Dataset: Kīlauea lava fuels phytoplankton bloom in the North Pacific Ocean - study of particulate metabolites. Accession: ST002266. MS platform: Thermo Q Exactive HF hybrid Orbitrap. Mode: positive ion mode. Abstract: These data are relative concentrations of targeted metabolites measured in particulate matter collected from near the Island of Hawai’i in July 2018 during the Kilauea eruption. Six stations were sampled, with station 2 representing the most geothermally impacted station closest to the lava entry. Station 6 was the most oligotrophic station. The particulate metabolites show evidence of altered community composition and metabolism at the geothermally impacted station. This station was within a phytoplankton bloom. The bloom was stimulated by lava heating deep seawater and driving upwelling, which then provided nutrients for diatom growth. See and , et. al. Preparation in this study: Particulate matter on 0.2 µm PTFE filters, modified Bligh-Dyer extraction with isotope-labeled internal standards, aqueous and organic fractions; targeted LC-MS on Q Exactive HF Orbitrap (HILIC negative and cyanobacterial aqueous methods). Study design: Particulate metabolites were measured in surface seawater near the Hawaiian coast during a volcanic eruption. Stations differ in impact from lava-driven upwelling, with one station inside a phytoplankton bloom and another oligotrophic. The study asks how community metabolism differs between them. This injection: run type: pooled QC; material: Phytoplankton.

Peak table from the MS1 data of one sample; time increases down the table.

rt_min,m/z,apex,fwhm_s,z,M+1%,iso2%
4.36,171.101,3.3e4,3,-,-,-
4.37,123.046,5.5e4,2,-,-,-
4.37,214.115,3.5e4,9,-,-,-
4.37,274.090,3.4e4,9,-,-,-
4.37,157.086,3.1e4,2,-,-,-
4.38,213.284,3.3e4,5,-,-,-
4.39,156.991,2.4e5,6,-,-,-
4.40,157.086,3.9e4,2,-,-,-
4.40,170.980,3.0e4,6,-,-,-
4.40,111.021,5.4e5,11,-,-,-
4.40,120.024,5.0e5,10,-,-,-
4.40,160.030,1.1e5,180,-,-,-
4.40,123.046,6.0e4,4,-,-,-
4.41,172.996,4.7e4,85,-,-,-
4.41,190.058,3.0e4,34,-,-,-
4.42,103.956,2.7e5,15,-,-,-
4.44,188.563,1.9e5,4,-,-,-
4.44,567.374,5.3e5,2,1,33,6
4.44,303.164,1.2e5,2,-,-,-
4.44,157.086,3.9e4,3,-,-,-
4.44,313.249,3.7e4,3,-,-,-
4.44,102.042,3.1e4,13,-,-,-
4.45,111.522,6.3e4,4,-,-,-
4.45,589.356,4.3e4,2,-,-,-
4.45,111.538,3.7e4,4,-,-,-
4.45,462.273,3.9e4,2,-,-,-
4.46,303.666,3.2e4,2,-,-,-
4.48,190.058,3.2e4,4,-,-,-
4.50,520.333,4.0e5,3,1,25,-
4.50,123.046,5.5e4,4,-,-,-
4.50,111.522,4.8e4,6,-,-,-
4.51,503.306,4.2e4,3,-,-,-
4.51,167.982,4.4e4,151,-,-,-
4.52,111.538,3.6e4,4,-,-,-
4.53,169.977,6.0e5,500,-,-,-
4.53,120.024,4.5e5,1,-,-,-
4.54,249.154,8.6e4,3,-,-,-
4.54,123.046,6.5e4,6,-,-,-
4.55,99.014,5.6e4,10,-,-,-
4.57,157.086,3.1e4,3,-,-,-
